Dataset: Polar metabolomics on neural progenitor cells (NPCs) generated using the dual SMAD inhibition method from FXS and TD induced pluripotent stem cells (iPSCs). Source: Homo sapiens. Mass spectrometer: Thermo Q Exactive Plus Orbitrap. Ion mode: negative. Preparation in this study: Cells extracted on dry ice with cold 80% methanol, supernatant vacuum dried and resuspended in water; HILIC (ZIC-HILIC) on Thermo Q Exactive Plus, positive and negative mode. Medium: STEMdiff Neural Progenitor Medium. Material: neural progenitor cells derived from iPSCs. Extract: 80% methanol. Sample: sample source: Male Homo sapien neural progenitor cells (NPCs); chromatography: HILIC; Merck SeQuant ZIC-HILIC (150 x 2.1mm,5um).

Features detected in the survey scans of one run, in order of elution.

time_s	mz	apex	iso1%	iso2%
859	85.003	1.9e5	-	-
861	173.082	1.3e6	-	-
861	184.062	1.2e6	-	-
861	191.057	1.2e6	-	-
861	214.073	1.2e6	-	-
861	120.019	1.2e6	-	-
861	188.057	1.2e6	-	-
861	201.077	1.1e6	-	-
861	135.055	1.1e6	-	-
861	178.061	1.1e6	-	-
861	205.072	1.1e6	-	-
861	158.046	1.1e6	-	-
861	94.028	1.1e6	-	-
861	135.030	1.1e6	-	-
861	174.066	1.0e6	-	-
861	108.038	1.0e6	-	-
861	228.089	1.0e6	-	-
861	108.055	9.5e5	-	-
861	134.071	9.4e5	-	-
861	176.046	9.1e5	-	-
861	147.030	8.4e5	-	-
861	200.057	8.4e5	-	-
861	191.093	8.0e5	-	-
861	210.078	8.0e5	-	-
861	161.082	7.8e5	-	-
861	160.062	7.8e5	-	-
861	203.057	7.7e5	-	-
861	213.089	7.6e5	-	-
861	204.088	7.5e5	-	-
861	158.035	7.5e5	-	-
861	151.061	7.5e5	-	-
861	196.062	7.5e5	-	-
861	185.082	7.4e5	-	-
861	119.060	7.3e5	-	-
861	203.093	7.3e5	-	-
861	225.089	7.3e5	-	-
861	89.013	7.2e5	-	-
861	96.055	7.2e5	-	-
861	174.078	7.1e5	-	-
861	149.035	7.0e5	-	-
861	165.077	6.9e5	-	-
861	172.051	6.6e5	-	-
861	241.084	6.5e5	-	-
861	176.057	6.4e5	-	-
861	135.066	6.4e5	-	-
861	199.062	6.3e5	-	-
861	226.073	6.3e5	-	-
861	232.084	6.1e5	-	-
861	97.003	5.9e5	-	-
861	118.003	5.8e5	-	-
861	217.073	5.8e5	-	-
861	143.035	5.8e5	-	-
861	212.094	5.7e5	-	-
861	243.100	5.5e5	-	-
861	165.041	5.5e5	-	-
861	211.073	5.5e5	-	-
861	169.051	5.4e5	-	-
861	156.056	5.3e5	-	-
861	230.105	5.2e5	-	-
861	185.046	5.2e5	-	-
861	84.019	5.2e5	-	-
861	158.071	5.1e5	-	-
861	142.040	5.1e5	-	-
861	229.084	5.0e5	-	-
861	189.041	4.9e5	-	-
861	244.084	4.9e5	-	-
861	255.100	4.9e5	-	-
861	230.068	4.8e5	-	-
861	176.082	4.8e5	-	-
861	146.046	4.7e5	-	-
861	155.035	4.7e5	-	-
861	219.088	4.6e5	-	-
861	239.105	4.4e5	-	-
861	242.105	4.3e5	-	-
861	240.089	4.1e5	-	-
861	212.057	4.0e5	-	-
861	220.084	4.0e5	-	-
861	215.093	3.9e5	-	-
861	217.084	3.9e5	-	-
861	201.089	3.9e5	-	-
861	170.046	3.8e5	-	-
861	117.045	3.8e5	-	-
861	174.041	3.7e5	-	-
861	119.035	3.7e5	-	-
861	181.072	3.5e5	-	-
861	188.093	3.4e5	-	-
861	182.046	3.4e5	-	-
861	215.057	3.3e5	-	-
861	115.029	3.3e5	-	-
861	246.100	3.2e5	-	-
861	174.030	3.2e5	-	-
861	271.095	3.2e5	-	-
861	164.057	3.2e5	-	-
861	221.068	3.2e5	-	-
861	227.068	3.1e5	-	-
861	267.100	3.1e5	-	-
861	188.046	3.1e5	-	-
861	108.032	3.0e5	-	-
861	209.067	3.0e5	-	-
861	258.100	3.0e5	-	-
